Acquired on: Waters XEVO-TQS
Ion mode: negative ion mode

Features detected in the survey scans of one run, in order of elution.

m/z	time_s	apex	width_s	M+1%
160.432	137	5.6e6	16	-
160.304	137	4.9e6	13	-
163.121	137	4.8e6	18	-
135.143	137	4.5e6	21	-
137.000	137	4.0e6	16	-
136.808	137	3.9e6	11	-
135.207	137	3.9e6	18	-
137.064	137	3.8e6	21	-
153.902	137	3.6e6	11	-
136.872	137	3.5e6	13	-
174.517	137	3.1e6	21	-
155.630	137	2.9e6	11	-
135.271	137	2.9e6	34	-
137.128	137	2.6e6	13	-
134.311	137	2.6e6	13	-
163.185	137	2.5e6	21	-
153.518	137	2.3e6	11	-
202.046	137	2.2e6	26	-
311.133	137	1.5e6	24	-
257.807	140	2.8e6	13	-
426.489	140	1.3e6	24	-
430.329	142	2.5e6	8	-
402.355	142	2.4e6	13	-
404.020	142	2.1e6	16	-
137.192	142	1.9e6	26	-
404.148	142	1.9e6	13	-
403.956	145	2.6e6	11	-
403.764	145	2.3e6	11	-
430.009	145	2.1e6	13	-
401.907	145	1.9e6	18	-
430.137	145	1.8e6	11	-
404.084	145	1.7e6	21	-
402.419	145	1.6e6	16	-
429.945	145	1.6e6	18	-
401.779	148	2.8e6	16	-
198.717	148	2.5e6	18	-
199.101	148	2.5e6	11	-
431.866	148	2.0e6	16	-
259.023	148	2.0e6	16	-
404.212	148	1.9e6	16	-
